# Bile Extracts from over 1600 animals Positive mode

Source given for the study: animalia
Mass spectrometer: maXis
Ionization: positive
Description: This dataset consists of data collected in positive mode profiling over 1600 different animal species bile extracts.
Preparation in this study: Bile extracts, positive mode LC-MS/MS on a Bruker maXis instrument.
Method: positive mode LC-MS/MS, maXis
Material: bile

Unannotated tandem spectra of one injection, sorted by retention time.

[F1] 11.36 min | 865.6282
226.946 | 6;
257.033 | 6;
298.045 | 7;
732.610 | 5;
862.491 | 7;
862.578 | 13;
863.441 | 6;
863.516 | 11;
863.614 | 24;
865.636 | 100

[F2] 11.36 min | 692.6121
146.088 | 10;
147.101 | 11;
148.110 | 11;
216.168 | 11;
226.948 | 10;
284.206 | 13;
364.299 | 10;
420.360 | 10;
421.366 | 9;
692.615 | 100

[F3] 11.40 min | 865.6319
226.938 | 3;
240.086 | 3;
795.594 | 2;
801.584 | 2;
833.595 | 7;
834.613 | 4;
862.579 | 4;
863.549 | 4;
863.622 | 11;
865.635 | 100

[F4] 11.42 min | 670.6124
158.973 | 3;
165.054 | 3;
224.196 | 2;
293.251 | 2;
667.607 | 2;
668.512 | 2;
668.601 | 4;
670.614 | 100

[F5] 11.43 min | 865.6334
226.949 | 2;
719.579 | 2;
795.677 | 3;
801.583 | 2;
833.614 | 10;
834.595 | 7;
835.634 | 2;
862.593 | 3;
863.603 | 7;
865.632 | 100

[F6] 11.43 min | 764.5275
226.944 | 4;
746.681 | 11;
747.686 | 5;
748.712 | 3;
761.523 | 2;
761.577 | 4;
761.617 | 3;
762.603 | 4;
762.644 | 4;
764.531 | 100

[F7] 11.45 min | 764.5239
226.941 | 2;
467.309 | 2;
496.325 | 2;
728.650 | 2;
746.679 | 9;
747.676 | 4;
748.662 | 2;
761.605 | 3;
762.611 | 2;
764.525 | 100

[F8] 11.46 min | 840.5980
226.950 | 100;
240.084 | 15;
362.917 | 16;
430.907 | 17;
836.622 | 21;
836.663 | 16;
836.709 | 11;
837.634 | 19;
838.649 | 21;
840.593 | 69

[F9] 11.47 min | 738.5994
226.953 | 9;
368.248 | 7;
670.532 | 25;
670.607 | 100;
671.615 | 66;
672.606 | 13;
674.588 | 8;
735.500 | 7;
735.574 | 20;
736.569 | 24

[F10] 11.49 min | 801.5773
222.112 | 4;
226.947 | 11;
243.053 | 7;
302.178 | 5;
324.120 | 5;
662.607 | 8;
670.612 | 14;
736.557 | 5;
799.612 | 12;
801.581 | 100

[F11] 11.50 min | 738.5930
158.954 | 6;
367.246 | 7;
670.606 | 100;
671.526 | 8;
671.607 | 47;
672.613 | 14;
735.533 | 6;
735.596 | 13;
736.529 | 10;
736.567 | 12

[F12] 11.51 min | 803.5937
226.948 | 14;
447.271 | 5;
670.495 | 8;
670.612 | 59;
671.615 | 20;
799.636 | 6;
801.421 | 7;
801.498 | 22;
801.580 | 82;
803.590 | 100

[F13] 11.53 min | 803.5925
226.951 | 12;
324.123 | 9;
670.468 | 5;
670.612 | 42;
671.620 | 10;
736.585 | 6;
801.358 | 5;
801.434 | 8;
801.579 | 70;
803.589 | 100

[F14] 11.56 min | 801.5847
200.958 | 5;
236.128 | 5;
242.053 | 6;
243.054 | 7;
244.059 | 5;
256.052 | 6;
324.130 | 6;
392.194 | 5;
775.613 | 5;
801.582 | 100

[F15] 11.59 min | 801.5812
147.114 | 5;
205.044 | 5;
241.046 | 6;
242.051 | 16;
243.071 | 7;
256.075 | 8;
258.090 | 5;
797.680 | 9;
799.482 | 5;
801.583 | 100

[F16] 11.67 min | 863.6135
105.052 | 6;
259.092 | 3;
773.579 | 4;
789.473 | 4;
789.574 | 25;
790.588 | 11;
791.597 | 5;
831.587 | 5;
833.602 | 5;
863.613 | 100

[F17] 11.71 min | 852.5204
135.115 | 8;
158.961 | 7;
226.952 | 22;
848.609 | 10;
848.688 | 7;
849.621 | 7;
850.503 | 9;
850.629 | 15;
850.698 | 12;
852.525 | 100

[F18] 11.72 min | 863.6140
287.089 | 1;
315.123 | 1;
773.590 | 2;
789.579 | 11;
790.585 | 6;
791.587 | 2;
830.596 | 3;
831.592 | 3;
833.608 | 4;
863.614 | 100

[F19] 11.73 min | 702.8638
158.955 | 16;
226.949 | 100;
227.952 | 7;
362.918 | 7

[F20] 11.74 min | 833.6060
226.943 | 21;
257.052 | 12;
801.579 | 17;
802.587 | 19;
814.722 | 12;
815.758 | 12;
816.733 | 11;
831.541 | 13;
831.604 | 14;
833.599 | 100

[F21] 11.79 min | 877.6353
158.962 | 6;
287.088 | 12;
301.107 | 18;
831.595 | 6;
846.616 | 16;
847.610 | 23;
848.619 | 13;
849.591 | 5;
849.619 | 5;
877.632 | 100

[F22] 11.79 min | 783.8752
362.924 | 12;
514.983 | 9;
525.347 | 9;
644.596 | 16;
645.604 | 12;
646.599 | 9;
780.547 | 9;
781.531 | 9;
781.593 | 9;
783.875 | 100

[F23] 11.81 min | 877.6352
158.964 | 5;
287.087 | 13;
301.106 | 9;
803.608 | 6;
810.601 | 5;
846.609 | 14;
847.621 | 23;
848.631 | 16;
849.603 | 6;
877.630 | 100

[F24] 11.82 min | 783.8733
215.149 | 11;
226.939 | 12;
380.249 | 9;
644.599 | 18;
645.594 | 8;
716.656 | 9;
780.595 | 10;
781.584 | 9;
781.628 | 9;
783.874 | 100

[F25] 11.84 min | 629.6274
156.986 | 2;
226.958 | 3;
266.237 | 3;
266.280 | 13;
268.268 | 3;
284.283 | 4;
343.140 | 3;
357.139 | 3;
627.605 | 6;
629.632 | 100

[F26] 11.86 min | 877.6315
287.086 | 18;
301.105 | 16;
803.602 | 4;
817.582 | 4;
817.629 | 4;
831.593 | 6;
846.613 | 20;
847.621 | 33;
848.622 | 18;
877.633 | 100

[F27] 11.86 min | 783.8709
226.939 | 4;
379.926 | 3;
496.322 | 3;
737.521 | 3;
780.602 | 3;
780.654 | 2;
781.551 | 3;
781.601 | 4;
781.641 | 3;
783.875 | 100

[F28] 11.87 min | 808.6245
146.983 | 6;
210.067 | 5;
250.104 | 13;
264.121 | 28;
265.116 | 5;
776.504 | 6;
776.595 | 39;
777.599 | 17;
778.578 | 6;
808.624 | 100

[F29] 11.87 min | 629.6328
105.070 | 3;
134.996 | 4;
176.061 | 2;
226.945 | 4;
256.977 | 2;
266.284 | 10;
613.608 | 2;
614.609 | 4;
615.635 | 3;
629.633 | 100

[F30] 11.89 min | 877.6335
287.088 | 15;
301.104 | 19;
818.617 | 4;
831.592 | 5;
832.599 | 5;
846.607 | 19;
847.623 | 32;
848.619 | 14;
849.629 | 6;
877.631 | 100

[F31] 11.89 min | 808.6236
204.096 | 3;
210.075 | 5;
250.104 | 8;
264.121 | 21;
265.116 | 4;
758.587 | 6;
776.599 | 36;
777.599 | 23;
778.592 | 6;
808.625 | 100

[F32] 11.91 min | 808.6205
204.101 | 4;
210.071 | 5;
250.104 | 12;
264.123 | 25;
265.119 | 4;
758.578 | 4;
776.597 | 36;
777.597 | 20;
778.601 | 8;
808.622 | 100

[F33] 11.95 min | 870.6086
226.949 | 39;
294.930 | 6;
576.348 | 8;
820.579 | 9;
838.445 | 12;
838.581 | 96;
839.588 | 53;
840.574 | 22;
841.580 | 8;
870.598 | 100

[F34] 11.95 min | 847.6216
226.952 | 16;
270.089 | 17;
271.085 | 13;
815.548 | 20;
815.605 | 31;
816.616 | 35;
817.566 | 30;
817.610 | 37;
818.619 | 25;
847.627 | 100

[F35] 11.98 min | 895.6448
105.051 | 12;
158.964 | 14;
226.944 | 24;
789.577 | 13;
821.607 | 21;
863.630 | 18;
864.629 | 11;
892.595 | 14;
893.594 | 11;
895.649 | 100

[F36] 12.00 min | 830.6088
200.944 | 7;
226.951 | 31;
526.237 | 10;
690.649 | 7;
750.587 | 16;
752.589 | 8;
801.564 | 7;
814.746 | 14;
816.754 | 8;
830.610 | 100

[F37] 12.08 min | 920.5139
158.953 | 15;
164.916 | 98;
226.948 | 48;
852.522 | 100;
853.495 | 42;
854.525 | 15;
917.653 | 39;
918.610 | 16;
918.663 | 27;
918.699 | 21

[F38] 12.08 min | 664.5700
158.964 | 42;
200.949 | 10;
226.953 | 24;
238.260 | 8;
252.269 | 8;
264.266 | 8;
311.296 | 15;
600.563 | 21;
601.550 | 10;
664.566 | 100

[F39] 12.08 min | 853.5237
165.009 | 17;
226.948 | 65;
243.937 | 19;
294.933 | 22;
732.585 | 19;
733.589 | 18;
850.589 | 22;
850.643 | 27;
851.665 | 27;
853.529 | 100

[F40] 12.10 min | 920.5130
158.960 | 16;
164.918 | 100;
226.952 | 33;
852.509 | 94;
853.523 | 58;
854.527 | 26;
885.611 | 22;
885.654 | 23;
917.671 | 31;
918.677 | 26

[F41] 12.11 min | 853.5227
200.949 | 7;
226.947 | 36;
362.929 | 8;
732.571 | 18;
733.586 | 8;
849.639 | 8;
850.570 | 10;
850.673 | 9;
851.659 | 13;
853.528 | 100

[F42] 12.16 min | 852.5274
226.948 | 13;
243.936 | 5;
732.585 | 11;
818.613 | 5;
848.624 | 4;
849.622 | 5;
850.511 | 8;
850.617 | 4;
850.679 | 4;
852.527 | 100

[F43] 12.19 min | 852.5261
142.939 | 5;
158.961 | 4;
174.951 | 4;
200.941 | 5;
226.949 | 11;
310.925 | 4;
732.547 | 7;
776.600 | 4;
850.676 | 7;
852.525 | 100

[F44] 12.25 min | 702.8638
158.960 | 18;
184.071 | 16;
226.948 | 100;
362.920 | 10;
430.912 | 5

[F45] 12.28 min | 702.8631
158.961 | 25;
184.069 | 21;
226.949 | 100;
362.923 | 12

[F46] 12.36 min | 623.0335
393.974 | 24;
413.976 | 11;
415.974 | 10;
455.986 | 20;
475.989 | 14;
477.984 | 31;
540.010 | 100;
540.999 | 9;
558.012 | 28;
623.034 | 59

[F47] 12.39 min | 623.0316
331.953 | 13;
393.967 | 21;
413.981 | 21;
415.961 | 13;
455.985 | 22;
475.990 | 25;
477.991 | 27;
540.009 | 100;
558.018 | 23;
623.031 | 89

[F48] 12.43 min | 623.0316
331.948 | 15;
393.966 | 31;
413.976 | 18;
415.969 | 17;
455.988 | 17;
475.995 | 28;
477.986 | 43;
540.007 | 100;
558.016 | 36;
623.031 | 89

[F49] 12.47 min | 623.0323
331.950 | 12;
393.963 | 19;
413.974 | 13;
415.970 | 16;
455.987 | 22;
475.996 | 26;
477.988 | 44;
540.003 | 100;
558.018 | 33;
623.033 | 81

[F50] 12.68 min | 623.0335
331.952 | 13;
393.969 | 25;
413.975 | 16;
415.972 | 12;
455.986 | 19;
475.992 | 23;
477.989 | 43;
540.007 | 100;
558.014 | 28;
623.032 | 87

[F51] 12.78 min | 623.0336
393.970 | 22;
413.974 | 16;
415.974 | 15;
455.986 | 21;
475.992 | 23;
477.989 | 44;
540.007 | 100;
541.007 | 13;
558.017 | 32;
623.033 | 95

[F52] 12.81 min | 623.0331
331.952 | 14;
393.970 | 24;
413.977 | 14;
415.968 | 16;
455.987 | 22;
475.995 | 25;
477.988 | 39;
540.008 | 100;
558.018 | 35;
623.033 | 94

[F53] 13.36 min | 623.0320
393.969 | 26;
413.975 | 14;
415.972 | 15;
455.987 | 23;
475.993 | 26;
477.989 | 40;
540.006 | 100;
541.009 | 12;
558.019 | 39;
623.030 | 91

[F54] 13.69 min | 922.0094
413.081 | 2;
657.977 | 3;
922.013 | 100

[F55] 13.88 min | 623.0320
393.968 | 22;
413.974 | 13;
415.973 | 14;
455.988 | 23;
475.996 | 23;
477.988 | 46;
540.006 | 100;
541.010 | 15;
558.016 | 33;
623.031 | 91

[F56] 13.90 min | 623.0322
331.954 | 13;
393.969 | 26;
413.977 | 19;
415.970 | 14;
455.988 | 24;
475.993 | 25;
477.989 | 46;
540.005 | 100;
558.019 | 35;
623.031 | 93
